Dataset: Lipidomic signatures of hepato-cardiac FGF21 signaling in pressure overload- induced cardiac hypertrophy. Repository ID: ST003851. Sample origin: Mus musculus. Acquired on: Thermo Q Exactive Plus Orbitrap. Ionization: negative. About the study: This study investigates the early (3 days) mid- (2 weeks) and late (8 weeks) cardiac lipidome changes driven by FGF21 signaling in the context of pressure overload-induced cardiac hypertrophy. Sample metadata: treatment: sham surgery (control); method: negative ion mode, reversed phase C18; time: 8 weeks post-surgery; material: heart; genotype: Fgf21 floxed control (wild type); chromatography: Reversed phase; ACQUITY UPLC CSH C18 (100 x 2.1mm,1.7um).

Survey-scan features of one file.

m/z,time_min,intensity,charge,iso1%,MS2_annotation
745.6111,4.97,4.9e5,1,56,
760.4930,4.98,4.4e6,1,50,PE 38:7; C43H72NO8P [M-H]-
810.5088,4.98,1.4e6,1,48,PE 42:10; C47H74NO8P [M-H]-
1023.4915,4.98,4.4e5,1,63,
883.5346,5.00,1.5e6,1,51,
833.5196,5.03,1.1e6,1,47,PI 34:2; C43H79O13P [M-H]-
774.5300,5.06,1.0e6,1,41,
158.0810,5.06,4.4e5,-,-,
848.5459,5.07,2.3e6,1,46,
859.5883,5.07,4.9e5,-,-,
156.8936,5.09,5.1e5,-,-,
733.5512,5.13,1.3e6,1,42,SM 33:1;O2; C38H77N2O6P [M+HCOO]-
243.8992,5.13,6.0e5,-,-,
242.9057,5.13,4.4e5,-,-,
859.5353,5.17,1.3e6,1,53,
836.5457,5.18,6.9e6,1,53,
820.5144,5.21,3.0e6,1,47,
200.8580,5.21,1.0e6,-,-,
246.8237,5.21,4.4e5,-,-,
935.4382,5.24,5.8e5,1,58,
786.5091,5.28,6.7e7,1,51,
886.4341,5.28,3.1e6,1,60,
964.3896,5.28,9.5e5,1,50,
961.3895,5.28,6.5e5,-,-,
180.8584,5.28,5.1e5,-,-,
958.3902,5.28,4.8e5,1,60,
900.5771,5.29,1.1e6,1,59,C50H82NO8P [M+HCOO]-
962.3892,5.29,6.8e5,1,85,
850.5612,5.31,1.1e7,1,55,PC 38:6; C46H80NO8P [M+HCOO]-
824.5458,5.33,2.9e6,1,52,PC 36:5; C44H78NO8P [M+HCOO]-
846.5300,5.33,2.0e6,1,48,
800.5456,5.34,2.3e6,1,44,PC 34:3; C42H78NO8P [M+HCOO]-
736.4933,5.34,7.2e5,1,43,PE 36:5; C41H72NO8P [M-H]-
876.5772,5.39,3.9e6,1,55,PC 40:7; C48H82NO8P [M+HCOO]-
760.4931,5.40,1.0e6,1,51,
763.5615,5.40,4.8e5,1,41,
862.5614,5.42,2.1e6,1,54,
718.4827,5.42,7.0e5,1,48,
200.8580,5.43,1.1e6,-,-,
242.9056,5.43,5.6e5,-,-,
243.8992,5.43,5.4e5,-,-,
745.5039,5.45,1.1e7,1,45,
858.5664,5.50,1.5e6,1,51,
156.8936,5.50,5.3e5,-,-,
748.4931,5.51,1.0e6,1,44,
826.5618,5.52,2.3e7,1,52,
190.8874,5.52,7.3e5,-,-,
161.8844,5.52,4.3e5,-,-,
812.5459,5.54,6.8e5,1,58,
159.8926,5.54,5.7e5,-,-,
871.5351,5.54,4.9e5,1,49,
771.5191,5.60,9.4e5,-,-,
744.4985,5.63,7.0e5,-,-,
843.5934,5.63,4.8e5,1,60,
762.5091,5.64,7.2e6,1,47,PE 38:6; C43H74NO8P [M-H]-
812.5251,5.64,3.3e6,1,58,C47H76NO8P [M-H]-
200.8580,5.64,1.2e6,-,-,
246.8237,5.64,5.6e5,-,-,
156.8936,5.64,5.1e5,-,-,
242.9057,5.64,5.0e5,-,-,
736.4934,5.67,9.1e5,1,42,C41H72NO8P [M-H]-
860.5825,5.72,4.9e5,1,68,
491.3418,5.73,2.4e6,1,24,
774.5090,5.73,2.2e6,1,49,PE 39:7; C44H74NO8P [M-H]-
243.8992,5.73,6.0e5,-,-,
788.5250,5.75,4.6e6,1,48,
788.5452,5.78,1.2e6,1,42,
838.5617,5.78,5.7e5,1,52,
204.9395,5.82,7.4e5,-,-,
747.5665,5.85,9.2e6,1,47,
729.6160,5.85,6.3e5,1,44,
850.5610,5.86,2.4e8,1,53,
790.5402,5.86,2.2e6,1,63,
161.8926,5.86,1.1e6,-,-,
192.8892,5.86,7.7e5,-,-,
840.5331,5.86,6.4e5,1,44,
158.8847,5.86,6.1e5,-,-,
163.8862,5.86,4.4e5,-,-,
162.8921,5.88,2.3e6,-,-,
159.8924,5.88,1.7e6,-,-,
160.8913,5.88,1.7e6,-,-,
156.8936,5.88,1.6e6,-,-,
187.8876,5.88,1.1e6,-,-,
164.8941,5.88,1.1e6,-,-,
161.8842,5.88,9.3e5,-,-,
158.8915,5.88,8.5e5,-,-,
159.8835,5.88,7.9e5,-,-,
219.8778,5.88,5.8e5,-,-,
744.4975,5.88,5.4e5,-,-,
201.9399,5.88,4.8e5,-,-,
198.9409,5.88,4.3e5,-,-,
190.8871,5.89,1.8e6,-,-,
188.8864,5.89,1.1e6,-,-,
184.8885,5.89,1.0e6,-,-,
222.8773,5.89,8.0e5,-,-,
189.8877,5.89,6.9e5,-,-,
186.8868,5.89,6.1e5,-,-,
220.8766,5.89,6.0e5,-,-,
155.8856,5.89,5.2e5,-,-,
738.5086,5.91,8.6e6,1,50,PE 36:4; C41H74NO8P [M-H]-
804.5191,5.91,5.9e6,1,50,
156.8934,5.91,1.2e6,-,-,
770.5136,5.93,7.0e7,1,50,
909.5504,5.93,6.6e6,1,49,
563.2275,5.93,1.2e6,-,-,
867.5510,5.93,1.0e6,1,48,
560.2280,5.93,9.7e5,-,-,
561.2267,5.93,9.0e5,-,-,
158.8918,5.93,8.7e5,-,-,
562.2284,5.93,7.8e5,-,-,
557.2292,5.93,7.0e5,-,-,
834.5306,5.93,6.5e5,1,46,
964.5375,5.93,6.2e5,1,67,
838.4340,5.93,5.6e5,-,-,
942.3941,5.93,5.1e5,-,-,
870.4387,5.96,3.5e6,1,65,
830.5352,5.96,2.7e6,1,51,C47H77NO9P-
886.4336,5.96,1.7e6,1,56,
946.3944,5.96,9.3e5,1,67,
945.3941,5.96,9.1e5,-,-,
919.4424,5.96,4.6e5,1,60,
750.5296,6.01,1.1e6,1,40,C38H76NO8P [M+HCOO]-
202.9388,6.03,4.5e5,-,-,
876.5769,6.07,2.3e7,1,54,
744.4982,6.07,6.3e5,-,-,
773.5823,6.15,1.6e6,1,47,SM 36:2;O2; C41H81N2O6P [M+HCOO]-
834.5303,6.19,1.7e7,1,52,PS 40:6; C46H78NO10P [M-H]-
158.9742,6.21,1.4e6,-,-,
200.8580,6.21,6.6e5,-,-,
732.4983,6.22,8.4e5,1,45,
776.5453,6.24,2.1e6,1,44,
790.7016,6.29,4.5e5,1,65,
892.5352,6.30,2.4e6,1,50,
902.5920,6.31,6.6e5,1,58,PC 42:8; C50H84NO8P [M+HCOO]-
885.5502,6.34,6.6e7,1,50,
826.5611,6.34,5.3e7,1,49,
766.5396,6.34,4.9e5,1,68,
985.4747,6.34,4.5e5,1,56,
942.3906,6.35,5.3e5,-,-,
762.5086,6.36,1.5e8,1,49,PE 38:6; C43H74NO8P [M-H]-
862.4335,6.36,5.5e6,1,56,
821.5346,6.38,1.6e6,1,50,
937.3894,6.38,9.0e5,-,-,
934.3898,6.38,6.8e5,1,52,
940.3891,6.39,1.3e6,1,46,
938.3895,6.39,1.0e6,1,82,
911.5662,6.40,1.9e6,1,53,PI 40:5; C49H85O13P [M-H]-
746.5137,6.43,1.4e6,-,-,
160.8914,6.43,4.4e5,-,-,
852.5764,6.44,2.2e7,1,51,PC 38:5; C46H82NO8P [M+HCOO]-
720.4979,6.44,1.3e6,1,63,C41H72NO7P [M-H]-
888.4494,6.51,5.5e6,1,65,
864.5766,6.51,1.5e6,1,55,
964.4049,6.51,1.3e6,1,65,
749.5816,6.51,1.1e6,1,48,SM 34:0;O2; C39H81N2O6P [M+HCOO]-
960.4053,6.51,7.6e5,1,48,
772.5295,6.51,6.9e5,1,54,
968.4073,6.51,6.8e5,1,46,
788.5245,6.53,1.2e8,1,50,PE 40:7; C45H76NO8P [M-H]-
963.4048,6.53,1.0e6,-,-,
861.5501,6.56,6.4e6,1,51,PI 36:2; C45H83O13P [M-H]-
847.4435,6.56,1.2e6,1,69,
747.5191,6.59,4.0e7,1,44,PG 34:1; C40H77O10P [M-H]-
834.5661,6.59,3.1e7,1,52,
879.5957,6.59,4.9e5,1,31,
158.9740,6.60,1.5e6,-,-,
742.5407,6.60,8.0e5,1,43,
802.5612,6.61,6.9e7,1,46,
878.5925,6.62,9.0e5,-,-,PC 40:6; C48H84NO8P [M+HCOO]-
810.5295,6.64,1.5e6,1,43,
159.8925,6.64,4.7e5,-,-,
752.5499,6.65,3.1e6,1,39,
160.8914,6.65,5.3e5,-,-,
204.9395,6.66,5.2e5,-,-,
159.8926,6.68,5.6e5,-,-,
722.5138,6.74,1.3e6,1,38,
836.5453,6.76,4.8e5,1,59,
761.5820,6.77,1.4e6,1,45,
864.5767,6.78,7.0e6,1,58,PC 39:6; C47H82NO8P [M+HCOO]-
860.5816,6.78,3.4e6,1,51,
814.5402,6.78,1.4e6,1,52,PE 42:8; C47H78NO8P [M-H]-
848.5453,6.80,5.8e6,1,51,
828.5772,6.81,2.3e7,1,51,
862.5883,6.81,5.1e5,-,-,
738.5090,6.82,1.3e7,1,46,
797.5347,6.82,5.4e5,1,40,PG 38:4; C44H79O10P [M-H]-
764.5443,6.90,1.0e6,1,41,
159.8926,6.90,5.4e5,-,-,
162.8922,6.91,7.9e5,-,-,
786.5300,6.91,6.5e5,1,45,C42H78NO10P [M-H]-
156.8936,6.91,4.9e5,-,-,
836.5821,6.95,1.4e7,1,51,C47H83NO9P-
190.8873,6.95,5.8e5,-,-,
776.5245,6.99,1.7e6,1,47,PE 39:6; C44H76NO8P [M-H]-
764.5250,7.01,2.0e7,1,48,
864.4501,7.01,4.4e5,1,54,
878.5928,7.05,1.3e6,1,54,PC 40:6; C48H84NO8P [M+HCOO]-
158.0810,7.06,4.4e5,-,-,
862.5976,7.08,1.9e6,1,55,
852.5768,7.09,6.1e6,1,52,PC 38:5; C46H82NO8P [M+HCOO]-
